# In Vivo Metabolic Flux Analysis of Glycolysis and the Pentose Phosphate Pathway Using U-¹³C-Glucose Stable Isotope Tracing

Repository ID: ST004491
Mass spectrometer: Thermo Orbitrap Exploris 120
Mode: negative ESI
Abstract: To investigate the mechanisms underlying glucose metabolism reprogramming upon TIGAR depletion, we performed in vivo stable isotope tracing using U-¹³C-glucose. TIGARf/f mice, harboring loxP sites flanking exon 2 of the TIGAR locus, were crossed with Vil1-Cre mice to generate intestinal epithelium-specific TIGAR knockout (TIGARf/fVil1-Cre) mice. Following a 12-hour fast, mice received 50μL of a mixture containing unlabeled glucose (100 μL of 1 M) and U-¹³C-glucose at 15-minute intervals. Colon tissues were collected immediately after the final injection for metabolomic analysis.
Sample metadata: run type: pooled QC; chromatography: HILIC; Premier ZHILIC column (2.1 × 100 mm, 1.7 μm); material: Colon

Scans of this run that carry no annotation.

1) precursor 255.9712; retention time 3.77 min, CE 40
59.0139 44
60.0172 23
60.0529 2
163.8183 3
201.0711 31
202.0788 100
202.1036 4
203.0868 84
214.7928 2

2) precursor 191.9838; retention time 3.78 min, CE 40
54.7315 6
59.0139 100
60.1648 7
80.4619 6
83.8357 9
132.9709 14
176.9613 13

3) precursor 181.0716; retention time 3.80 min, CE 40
59.0140 100
60.7043 63
72.2564 68
86.1826 85
121.2506 76
181.0718 94

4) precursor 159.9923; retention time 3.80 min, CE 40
59.0140 27
60.0172 31
61.9885 26
66.0099 26
117.0210 9
118.0160 15
133.0269 100

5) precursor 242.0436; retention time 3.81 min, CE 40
78.9592 17
82.1155 2
96.0647 2
140.0117 5
196.0383 6
201.0716 38
202.0788 100
202.1030 3
203.0868 80
211.1033 2
242.0437 3

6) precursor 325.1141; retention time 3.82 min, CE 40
59.0140 5
125.0778 2
147.8158 2
201.0262 3
201.0713 38
202.0788 100
202.1035 4
203.0498 4
203.0867 86

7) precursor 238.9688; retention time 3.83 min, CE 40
59.0139 100
135.9652 3
141.0170 18
161.9035 2
201.0278 3
201.0719 29
202.0788 94
203.0872 85
207.0414 7
223.0294 7

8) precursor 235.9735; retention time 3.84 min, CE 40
59.0139 100
60.0171 8
79.9573 2
89.9784 3
133.9679 6
177.9581 4
201.0714 9
202.0788 23
203.0865 22

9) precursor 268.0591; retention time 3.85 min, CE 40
78.9591 27
152.9962 10
171.0065 14
201.0284 3
201.0718 33
202.0542 4
202.0788 100
203.0868 90
268.0601 15

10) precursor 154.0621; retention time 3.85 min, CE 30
112.0403 26
112.0516 23
154.0639 100

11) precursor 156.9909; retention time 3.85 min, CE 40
59.0138 100

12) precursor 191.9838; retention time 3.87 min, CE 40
59.0138 100
132.9711 16
176.9606 8
186.2308 5

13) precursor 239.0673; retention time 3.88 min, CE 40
56.0196 3
59.0139 99
141.0175 7
196.9813 3
201.0717 46
202.0788 100
202.1032 4
203.0866 94
207.0425 5
223.0297 10
239.0673 46

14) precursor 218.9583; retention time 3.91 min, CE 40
59.0138 13
64.0551 3
115.9552 13
159.9456 11
174.9693 8
201.0712 32
202.0540 4
202.0788 90
203.0865 100

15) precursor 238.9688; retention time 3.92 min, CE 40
59.0139 88
60.0179 3
107.1463 3
135.9664 4
141.0173 8
196.9810 3
201.0281 4
201.0719 28
202.0788 100
203.0868 81
207.0415 9
223.0299 10

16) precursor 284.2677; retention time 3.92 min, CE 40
66.8939 3
181.1094 3
201.0716 35
202.0788 100
202.1031 3
203.0871 78
284.2679 36

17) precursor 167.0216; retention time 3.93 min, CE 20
68.9961 7
124.0156 23
125.0109 11
148.9741 14
167.0204 100

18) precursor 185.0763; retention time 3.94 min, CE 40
61.0206 22
74.0240 6
75.0409 5
76.0395 7
77.0155 100
92.0349 6
103.0222 9
118.9928 6
149.0557 7
166.2092 5
167.0666 10
185.0762 49

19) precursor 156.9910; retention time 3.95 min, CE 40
59.0139 100

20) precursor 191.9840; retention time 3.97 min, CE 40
52.8088 5
59.0139 100
102.7993 7
132.9711 12
176.9608 12

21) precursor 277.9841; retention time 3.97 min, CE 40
59.0138 17
101.0247 3
177.9689 7
201.0251 3
201.0715 32
202.0788 100
203.0867 80
233.9954 3

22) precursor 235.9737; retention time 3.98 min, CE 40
59.0139 100
60.0172 5
79.9574 3
133.9678 6
177.9580 3
194.9816 2
201.0715 6
202.0788 21
203.0872 17

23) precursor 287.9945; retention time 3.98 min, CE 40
59.0139 63
124.0068 4
201.0266 3
201.0708 34
202.0788 100
203.0513 4
203.0867 85
203.9721 4

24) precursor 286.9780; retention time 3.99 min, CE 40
79.9574 13
124.0074 100
202.0788 4
203.0872 3

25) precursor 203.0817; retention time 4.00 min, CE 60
59.0138 100
60.0171 3
61.0181 4
159.0333 3
201.0711 19

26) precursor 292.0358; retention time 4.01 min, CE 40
69.0095 2
79.9573 14
96.0206 3
124.0069 92
167.0211 100
201.0712 7
202.0788 21
203.0873 16

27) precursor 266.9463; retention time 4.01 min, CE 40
109.9339 13
121.9996 58
123.0074 3
124.0068 4
125.9288 15
133.9451 7
152.9401 3
165.0053 100
166.0132 6
201.0713 6
202.0788 18
203.0865 14
204.9467 3
222.9565 3
248.9356 62
266.9465 7

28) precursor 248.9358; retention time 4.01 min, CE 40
79.9574 17
109.9340 8
121.9996 8
124.0075 100
125.9290 11
133.9455 4
152.9403 2
201.0719 3
202.0788 10
203.0869 10
248.9363 4

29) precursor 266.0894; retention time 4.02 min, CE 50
79.9575 28
96.9604 9
121.9999 6
124.0077 100
134.0480 4
165.0064 6
184.2270 3
201.0718 33
202.0788 90
203.0867 74
248.9367 6

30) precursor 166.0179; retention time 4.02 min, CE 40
79.9574 100
80.9652 58
108.9962 3
123.0078 6
124.0153 9
126.9849 3
136.0073 28
166.0178 61

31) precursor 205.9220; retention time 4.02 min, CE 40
79.9575 10
99.9258 8
100.9339 2
114.9491 6
119.9763 100
123.9499 3
124.0078 4
141.9602 10
177.9038 3
187.9122 6
201.0718 9
202.0788 34
203.0872 27
205.9218 9

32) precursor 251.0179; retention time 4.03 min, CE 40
79.9573 15
81.9531 13
84.9906 3
124.0074 100
126.0028 75
201.0719 16
202.0788 37
203.0866 34

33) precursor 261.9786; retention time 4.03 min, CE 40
61.0477 4
99.9257 4
125.9413 15
143.9526 11
181.9673 29
199.9783 3
201.0712 34
202.0788 100
203.0869 77
261.9791 4

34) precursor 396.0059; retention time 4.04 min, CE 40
79.9575 11
124.0073 100
201.0714 14
202.0788 37
203.0868 34
396.0072 7

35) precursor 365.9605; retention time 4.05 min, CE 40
124.0076 43
201.0720 37
202.0788 100
203.0869 84
305.9396 5
306.9237 4

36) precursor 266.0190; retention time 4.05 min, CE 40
79.9575 8
96.9602 7
124.0075 88
201.0712 30
202.0788 100
203.0868 83

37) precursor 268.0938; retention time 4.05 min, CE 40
99.9211 3
115.0040 6
124.0078 16
125.0727 6
201.0714 41
202.0555 3
202.0788 100
203.0871 95
268.0927 8

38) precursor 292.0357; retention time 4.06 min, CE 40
79.9573 12
88.0404 16
96.9602 5
124.0074 100
130.0621 2
201.0711 18
202.0788 47
203.0869 42
221.1548 4

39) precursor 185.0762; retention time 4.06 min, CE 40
61.0205 13
76.0396 5
77.0155 55
79.9572 38
80.9652 13
90.0183 5
92.8719 4
94.9808 100
103.0220 4
149.0551 5
167.0016 10
185.0762 30

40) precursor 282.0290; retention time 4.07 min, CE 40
79.9576 13
80.9655 12
94.1330 3
95.1111 3
106.9823 4
124.0076 13
150.0231 35
155.1964 3
201.0717 39
202.0788 100
203.0873 85
282.0286 35
